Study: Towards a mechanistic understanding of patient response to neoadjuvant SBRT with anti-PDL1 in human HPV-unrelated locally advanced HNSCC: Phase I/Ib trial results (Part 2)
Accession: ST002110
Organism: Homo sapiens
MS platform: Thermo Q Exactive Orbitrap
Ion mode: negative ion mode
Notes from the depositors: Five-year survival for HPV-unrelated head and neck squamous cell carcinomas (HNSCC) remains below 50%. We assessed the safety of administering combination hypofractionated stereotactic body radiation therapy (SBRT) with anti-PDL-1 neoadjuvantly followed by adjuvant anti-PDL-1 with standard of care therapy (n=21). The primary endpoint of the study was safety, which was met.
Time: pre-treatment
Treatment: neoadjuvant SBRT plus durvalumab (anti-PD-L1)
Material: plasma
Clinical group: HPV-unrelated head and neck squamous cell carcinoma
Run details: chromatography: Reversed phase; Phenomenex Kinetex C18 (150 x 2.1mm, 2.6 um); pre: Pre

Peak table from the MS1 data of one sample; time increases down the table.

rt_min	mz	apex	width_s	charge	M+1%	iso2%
1.73	100.039	4.8e4	22	-	-	-
1.73	98.034	4.7e4	20	-	-	-
1.73	171.138	4.3e4	29	-	-	-
1.73	197.081	3.9e4	3	-	-	-
1.73	166.061	3.4e4	4	-	-	-
1.73	156.066	3.2e4	3	-	-	-
1.73	231.937	3.2e4	2	-	-	-
1.73	110.023	3.0e4	21	-	-	-
1.73	92.973	2.6e4	15	-	-	-
1.73	94.028	2.5e4	4	-	-	-
1.73	273.134	2.4e4	4	-	-	-
1.73	79.029	1.9e4	54	-	-	-
1.73	272.150	1.8e4	3	-	-	-
1.73	259.119	1.8e4	3	-	-	-
1.73	112.998	1.7e4	53	-	-	-
1.73	136.039	1.7e4	9	-	-	-
1.73	84.019	1.6e4	52	-	-	-
1.73	257.103	1.6e4	2	-	-	-
1.73	112.014	1.5e4	54	-	-	-
1.73	193.072	1.5e4	7	-	-	-
1.73	167.070	1.4e4	2	-	-	-
1.73	227.201	1.4e4	20	-	-	-
1.73	88.011	1.4e4	10	-	-	-
1.73	202.073	1.3e4	2	-	-	-
1.73	151.061	1.2e4	2	-	-	-
1.73	180.066	1.1e4	3	-	-	-
1.74	143.070	1.7e5	3	-	-	-
1.74	157.122	1.3e5	30	1	10	-
1.74	123.055	1.0e5	16	-	-	-
1.74	412.210	1.0e5	1	-	-	-
1.74	186.113	8.4e4	2	-	-	-
1.74	495.224	6.7e4	2	-	-	-
1.74	153.018	6.7e4	2	-	-	-
1.74	199.097	5.6e4	6	-	-	-
1.74	185.081	5.5e4	4	-	-	-
1.74	118.925	4.4e4	4	-	-	-
1.74	171.047	3.7e4	2	-	-	-
1.74	242.139	3.2e4	2	-	-	-
1.74	244.931	3.1e4	32	-	-	-
1.74	122.023	2.5e4	21	-	-	-
1.74	113.988	2.4e4	10	-	-	-
1.74	217.107	2.2e4	4	-	-	-
1.74	285.134	1.9e4	3	-	-	-
1.74	207.926	1.7e4	39	-	-	-
1.74	294.812	1.6e4	24	-	-	-
1.74	111.055	1.6e4	12	-	-	-
1.74	113.059	1.5e4	10	-	-	-
1.74	141.066	1.5e4	6	-	-	-
1.74	199.170	1.5e4	3	-	-	-
1.74	244.155	1.4e4	4	-	-	-
1.74	171.019	1.0e4	19	-	-	-
1.75	311.666	1.5e5	2	-	-	-
1.75	288.620	1.5e5	2	-	-	-
1.75	190.948	1.3e5	2	-	-	-
1.75	269.151	1.2e5	2	-	-	-
1.75	164.926	8.0e4	4	-	-	-
1.75	245.139	7.9e4	3	-	-	-
1.75	243.124	7.0e4	3	-	-	-
1.75	217.003	6.4e4	3	-	-	-
1.75	155.070	6.4e4	2	-	-	-
1.75	79.955	6.1e4	2	-	-	-
1.75	481.244	5.3e4	2	-	-	-
1.75	528.263	4.7e4	2	-	-	-
1.75	248.973	4.1e4	1	-	-	-
1.75	151.050	3.8e4	3	-	-	-
1.75	242.943	3.8e4	6	-	-	-
1.75	241.108	3.2e4	3	-	-	-
1.75	125.096	2.3e4	2	-	-	-
1.75	267.124	1.9e4	3	-	-	-
1.75	142.050	1.8e4	14	-	-	-
1.75	386.173	1.6e4	2	-	-	-
1.75	223.097	1.1e4	3	-	-	-
1.75	167.020	1.0e4	4	-	-	-
1.75	255.124	1.6e5	2	-	-	-
1.75	185.074	1.4e5	2	-	-	-
1.75	146.938	1.1e5	3	-	-	-
1.75	107.048	1.0e5	2	-	-	-
1.75	190.928	9.7e4	3	-	-	-
1.75	309.101	8.9e4	2	-	-	-
1.75	146.922	8.1e4	5	-	-	-
1.75	193.926	7.4e4	6	-	-	-
1.75	192.928	6.4e4	5	-	-	-
1.75	258.171	6.1e4	2	-	-	-
1.75	160.938	5.2e4	5	-	-	-
1.75	160.953	5.2e4	5	-	-	-
1.75	204.943	5.1e4	3	-	-	-
1.75	153.091	4.7e4	3	-	-	-
1.75	261.134	4.6e4	3	-	-	-
1.75	148.918	3.6e4	3	-	-	-
1.75	218.959	3.5e4	5	-	-	-
1.75	163.951	3.3e4	21	-	-	-
1.75	147.920	2.9e4	3	-	-	-
1.75	194.924	2.8e4	4	-	-	-
1.75	115.006	2.7e4	9	-	-	-
1.75	221.957	2.7e4	5	-	-	-
1.75	166.923	2.6e4	5	-	-	-
1.75	356.175	2.4e4	2	-	-	-
1.75	240.911	2.0e4	2	-	-	-
1.75	162.019	1.9e4	3	-	-	-
1.75	162.933	1.9e4	5	-	-	-
1.75	198.113	1.7e4	3	-	-	-
1.75	181.086	1.7e4	8	-	-	-
1.75	222.955	1.3e4	2	-	-	-
1.76	172.993	8.5e4	5	-	-	-
1.76	200.128	8.0e4	3	-	-	-
1.76	192.082	7.5e4	2	-	-	-
1.76	234.976	3.2e4	5	-	-	-
1.76	215.009	2.6e4	35	-	-	-
1.76	235.973	2.1e4	8	-	-	-
1.76	91.930	2.0e4	41	-	-	-
1.77	257.139	1.6e5	4	1	16	-
1.77	259.155	1.6e5	2	-	-	-
1.77	511.291	9.1e4	1	-	-	-
1.77	328.162	8.7e4	1	-	-	-
1.77	567.318	8.3e4	2	-	-	-
1.77	215.001	6.6e4	2	-	-	-
1.77	269.140	6.0e4	3	-	-	-
1.77	512.269	5.0e4	2	-	-	-
1.77	203.128	4.1e4	3	-	-	-
1.77	90.932	3.9e4	3	-	-	-
1.77	199.090	3.2e4	2	-	-	-
1.77	241.057	3.0e4	2	-	-	-
1.77	207.941	2.7e4	10	-	-	-
1.77	177.967	2.7e4	7	-	-	-
1.77	165.055	2.6e4	9	-	-	-
1.77	207.065	2.2e4	3	-	-	-
1.77	284.187	2.1e4	3	-	-	-
1.77	155.107	2.1e4	10	-	-	-
1.77	299.150	2.0e4	5	-	-	-
1.77	232.975	1.9e4	4	-	-	-
1.77	415.196	1.6e4	2	-	-	-
1.77	148.949	1.6e4	8	-	-	-
1.77	178.942	1.6e4	10	-	-	-
1.77	313.166	1.5e4	8	-	-	-
1.77	208.940	1.4e4	3	-	-	-
1.77	311.150	1.4e4	4	-	-	-
1.78	231.123	1.4e5	2	-	-	-
1.78	627.375	5.4e4	2	-	-	-
1.78	231.160	2.8e4	5	-	-	-
1.78	411.186	1.6e4	4	-	-	-
1.78	287.063	1.6e4	2	-	-	-
1.78	161.063	1.6e4	2	-	-	-
1.78	271.155	1.1e5	3	-	-	-
1.78	497.276	1.0e5	2	-	-	-
1.78	353.033	8.4e4	3	-	-	-
1.78	183.102	7.3e4	4	-	-	-
1.78	321.147	6.0e4	3	-	-	-
1.78	465.249	4.4e4	2	-	-	-
1.78	195.066	3.8e4	5	-	-	-
1.78	469.226	3.4e4	2	-	-	-
1.78	237.077	2.7e4	2	-	-	-
1.78	341.003	2.6e4	5	-	-	-
1.78	127.112	1.8e4	2	-	-	-
1.78	181.123	1.6e4	2	-	-	-
1.78	342.998	1.0e4	3	-	-	-
1.79	141.091	1.2e5	2	-	-	-
1.79	227.091	5.5e4	3	-	-	-
1.79	253.108	4.9e4	3	-	-	-
1.79	399.187	4.3e4	2	-	-	-
1.79	179.070	4.0e4	3	-	-	-
1.80	248.080	1.6e5	2	2	27	-
1.80	221.067	1.5e5	6	-	-	-
1.80	363.061	9.2e4	4	1	19	-
1.80	300.044	6.5e4	4	-	-	-
1.80	180.102	6.4e4	2	-	-	-
1.80	175.079	6.4e4	4	-	-	-
1.80	371.190	6.2e4	2	-	-	-
1.80	377.022	5.0e4	5	-	-	-
1.80	160.934	4.3e4	8	-	-	-
1.80	339.003	3.6e4	5	-	-	-
1.80	342.000	3.1e4	5	-	-	-
1.80	93.000	2.9e4	7	-	-	-
1.80	171.946	2.9e4	5	-	-	-
1.80	139.075	2.3e4	6	-	-	-
1.80	323.163	2.1e4	2	-	-	-
1.80	307.053	2.0e4	4	-	-	-
1.80	261.026	1.7e4	6	-	-	-
1.80	163.839	1.6e4	2	-	-	-
1.80	167.107	1.6e4	4	-	-	-
1.80	355.028	1.6e4	3	-	-	-
1.80	165.836	1.6e4	2	-	-	-
1.80	198.839	1.5e4	7	-	-	-
1.80	329.109	1.5e4	5	-	-	-
1.80	279.999	1.4e4	5	-	-	-
1.80	199.170	1.2e4	10	-	-	-
1.80	162.838	1.2e4	7	-	-	-
1.80	169.122	1.2e4	4	-	-	-
1.81	115.919	1.3e5	6	-	-	-
1.81	471.242	8.5e4	2	-	-	-
1.81	144.922	8.3e4	6	-	-	-
1.81	225.113	8.2e4	4	-	-	-
1.81	287.087	7.1e4	5	-	-	-
1.81	267.073	6.9e4	6	-	-	-
1.81	99.924	5.8e4	6	-	-	-
1.81	363.942	5.5e4	4	-	-	-
1.81	301.041	4.4e4	4	-	-	-
1.81	209.085	3.6e4	4	-	-	-
1.81	365.939	3.5e4	4	-	-	-
1.81	273.171	3.4e4	3	-	-	-
1.81	255.822	2.6e4	4	-	-	-
1.81	403.913	2.2e4	4	-	-	-
1.81	223.101	1.8e4	4	-	-	-
1.81	193.086	1.8e4	6	-	-	-
1.81	76.968	1.8e4	5	-	-	-
1.81	196.842	1.8e4	7	-	-	-
1.81	160.841	1.3e4	5	-	-	-
1.81	357.977	1.2e4	2	-	-	-
1.81	159.938	1.0e4	8	-	-	-
1.81	498.289	8.8e4	2	1	30	-
1.81	427.216	3.4e4	2	-	-	-
1.81	168.102	3.4e4	2	-	-	-
1.81	343.140	2.1e4	2	-	-	-
1.81	297.134	1.8e4	2	-	-	-
1.81	249.113	1.7e4	3	-	-	-
1.81	143.045	1.2e4	7	-	-	-
1.81	307.065	1.2e4	4	-	-	-
1.81	222.066	1.1e4	4	-	-	-
1.82	399.919	6.3e4	5	-	-	-
1.82	153.867	5.3e4	6	-	-	-
1.82	165.091	5.1e4	2	-	-	-
1.82	211.097	3.3e4	8	-	-	-
1.82	155.865	3.3e4	6	-	-	-
1.82	347.163	3.1e4	2	-	-	-
1.82	152.967	1.3e4	3	-	-	-
1.82	83.032	9.7e3	3	-	-	-
1.83	183.138	1.3e5	2	-	-	-
1.83	246.905	1.3e5	1	-	-	-
1.83	220.941	8.4e4	2	-	-	-
1.83	143.107	7.7e4	20	-	-	-
1.83	401.916	5.8e4	5	-	-	-
1.83	222.938	5.3e4	2	-	-	-
1.83	135.044	5.0e4	5	-	-	-
1.83	237.113	2.9e4	2	-	-	-
1.83	169.833	1.9e4	6	-	-	-
1.83	295.155	1.8e4	5	-	-	-
1.83	278.051	1.3e4	4	-	-	-
1.83	302.197	1.0e4	8	-	-	-
1.83	84.020	9.1e3	2	-	-	-
1.84	146.024	1.4e5	4	-	-	-
1.84	244.908	1.3e5	2	-	-	-
1.84	199.133	9.3e4	4	-	-	-
1.84	264.891	9.2e4	2	-	-	-
1.84	507.223	8.6e4	1	-	-	-
1.84	443.141	4.5e4	6	1	36	-
1.84	151.039	4.0e4	5	-	-	-
1.84	276.054	3.4e4	5	-	-	-
1.84	297.065	2.8e4	7	-	-	-
1.84	239.128	2.5e4	8	-	-	-
1.84	242.078	2.0e4	4	-	-	-
1.84	302.073	1.9e4	5	-	-	-
1.84	591.350	1.9e4	7	-	-	-
1.84	276.058	1.8e4	5	-	-	-
1.84	94.924	1.6e4	10	-	-	-
1.84	137.891	1.5e4	8	-	-	-
1.84	136.015	1.3e4	2	-	-	-
1.84	150.063	1.1e4	3	-	-	-
1.84	526.315	1.1e4	4	-	-	-
1.84	604.362	8.9e3	7	-	-	-
1.84	115.075	1.5e5	10	1	7	-
1.84	310.838	9.5e4	1	-	-	-
1.84	255.233	7.0e4	38	-	-	-
1.84	188.071	6.3e4	2	-	-	-
1.84	287.186	1.6e4	5	-	-	-
1.84	125.054	8.7e3	10	-	-	-
1.85	187.133	1.2e5	4	1	16	-
1.85	272.187	6.0e4	2	-	-	-
1.85	167.836	1.6e4	5	-	-	-
1.85	203.093	1.3e4	6	-	-	-
1.85	180.077	9.6e3	11	-	-	-
1.85	267.160	8.9e3	9	-	-	-
1.86	345.050	1.5e5	7	1	16	10
1.86	412.966	1.2e5	1	-	-	-
1.86	564.331	1.2e5	6	1	31	-
1.86	455.247	8.2e4	2	-	-	-
1.86	530.302	6.4e4	4	-	-	-
1.86	251.129	5.0e4	3	-	-	-
1.86	213.149	4.3e4	4	-	-	-
1.86	135.894	4.2e4	10	-	-	-
1.86	578.346	3.1e4	6	1	39	-
1.86	281.139	3.0e4	2	-	-	-
1.86	222.120	2.9e4	9	-	-	-
1.86	208.105	2.7e4	5	-	-	-
1.86	608.318	2.7e4	3	-	-	-
1.86	265.093	2.3e4	6	-	-	-
1.86	205.107	1.6e4	6	-	-	-
1.86	253.093	1.5e4	4	-	-	-
1.86	405.268	1.5e4	8	-	-	-
1.86	273.075	1.5e4	6	-	-	-
1.86	305.033	1.5e4	6	-	-	-
1.86	134.024	1.4e4	2	-	-	-
1.86	125.899	1.2e4	4	-	-	-
1.86	118.931	1.1e4	12	-	-	-
1.86	343.070	9.0e3	8	-	-	-
1.87	195.810	1.5e5	6	-	-	-
1.87	136.890	1.2e5	10	-	-	-
1.87	283.104	1.2e5	8	-	-	-
1.87	583.256	1.1e5	1	-	-	-
1.87	149.060	1.1e5	4	-	-	-
1.87	237.098	9.5e4	8	-	-	-
1.87	165.040	9.2e4	2	-	-	-
1.87	199.804	9.1e4	5	-	-	-
1.87	582.378	8.6e4	8	1	34	-
1.87	253.144	8.5e4	4	1	13	-
1.87	161.099	5.6e4	8	-	-	-
1.87	209.118	4.0e4	2	-	-	-
1.87	590.346	3.9e4	8	-	-	-
1.87	359.066	3.9e4	7	-	-	-
1.87	558.333	3.0e4	7	-	-	-
1.87	295.086	2.9e4	8	-	-	-
1.87	297.119	2.8e4	6	-	-	-
1.87	197.118	2.6e4	6	-	-	-
1.87	301.166	2.5e4	3	-	-	-
1.87	158.911	2.5e4	8	-	-	-
1.87	209.081	2.4e4	2	-	-	-
1.87	123.901	2.4e4	6	-	-	-
1.87	132.867	2.3e4	6	-	-	-
1.87	285.171	2.3e4	7	-	-	-
1.87	299.186	2.1e4	9	-	-	-
1.87	160.910	2.0e4	9	-	-	-
1.87	132.899	2.0e4	7	-	-	-
1.87	251.113	1.9e4	6	-	-	-
1.87	389.274	1.7e4	12	-	-	-
1.87	297.170	1.7e4	7	-	-	-
1.87	127.111	1.7e4	4	-	-	-
1.87	201.801	1.6e4	6	-	-	-
1.87	378.241	1.6e4	10	-	-	-
1.87	335.021	1.5e4	5	-	-	-
1.87	403.252	1.4e4	9	-	-	-
1.87	135.970	1.4e4	12	-	-	-
1.87	301.202	1.4e4	8	-	-	-
1.87	288.182	1.4e4	2	-	-	-
1.87	349.204	1.3e4	4	-	-	-
1.87	256.236	1.2e4	10	-	-	-
1.87	636.349	1.2e4	4	-	-	-
1.87	245.176	1.2e4	9	-	-	-
1.87	267.109	1.2e4	9	-	-	-
1.87	309.171	1.1e4	2	-	-	-
1.87	885.550	1.0e4	5	-	-	-
1.87	281.248	9.9e3	11	-	-	-
1.87	216.853	9.4e3	8	-	-	-
1.88	169.122	3.1e4	2	-	-	-
1.88	223.028	1.4e4	2	-	-	-
1.88	226.144	1.0e4	2	-	-	-
1.88	225.149	1.5e4	4	-	-	-
1.88	766.539	7.7e3	3	-	-	-
1.89	449.254	9.3e4	2	1	27	-
1.89	310.164	6.3e4	2	-	-	-
1.89	278.153	4.7e4	2	-	-	-
1.89	254.176	4.2e4	4	-	-	-
1.89	329.233	1.4e4	5	-	-	-
1.90	325.166	3.1e4	2	-	-	-
1.90	227.165	3.0e4	4	-	-	-
1.91	407.208	1.7e5	2	-	-	-
1.91	240.160	1.4e5	3	1	13	-
1.91	138.018	9.7e4	3	-	-	-
1.91	263.129	7.6e4	2	-	-	-
1.91	201.149	7.0e4	3	-	-	-
1.91	580.362	4.8e4	3	1	27	-
1.91	421.223	4.8e4	3	-	-	-
1.91	135.944	2.7e4	7	-	-	-
1.91	775.597	1.3e4	6	-	-	-
1.91	733.550	1.0e4	9	-	-	-
1.91	800.545	8.9e3	12	-	-	-
1.91	311.186	7.9e3	3	-	-	-
1.91	223.133	7.8e3	2	-	-	-
1.92	315.181	3.2e4	3	-	-	-
1.92	746.553	1.3e4	8	1	70	-
1.92	829.644	1.0e4	5	-	-	-
1.92	489.147	7.0e3	10	-	-	-
1.92	313.202	6.9e3	6	-	-	-
1.92	84.021	6.7e3	7	-	-	-
1.92	833.609	6.6e3	4	-	-	-
1.92	367.261	6.1e3	3	-	-	-
1.93	211.133	4.8e4	3	-	-	-
1.93	163.075	3.2e4	5	-	-	-
1.93	235.082	3.2e4	2	-	-	-
1.93	168.029	9.5e3	4	-	-	-
1.93	143.045	6.6e3	4	-	-	-
1.93	619.289	1.5e5	2	-	-	-
1.93	150.001	6.5e4	3	-	-	-
1.93	357.123	2.7e4	7	-	-	-
1.93	241.180	1.7e4	2	-	-	-
1.93	79.955	1.5e4	3	-	-	-
1.93	856.607	8.5e3	10	-	-	-
1.94	826.561	1.0e5	15	1	55	16
1.94	480.309	8.3e4	6	-	-	-
1.94	239.067	7.0e4	2	-	-	-
1.94	365.164	6.9e4	12	1	22	-
1.94	804.576	6.4e4	16	1	48	15
1.94	830.592	5.8e4	16	1	47	-
1.94	256.192	5.8e4	2	-	-	-
1.94	333.207	5.1e4	2	-	-	-
1.94	305.197	4.6e4	26	-	-	-
1.94	283.264	4.3e4	13	-	-	-
1.94	788.545	3.8e4	11	-	-	-
1.94	840.576	3.5e4	7	1	52	-
1.94	429.180	3.3e4	12	1	23	-
1.94	818.592	2.6e4	7	1	33	-
1.94	745.550	2.5e4	8	-	-	-
1.94	857.675	2.0e4	17	-	-	-
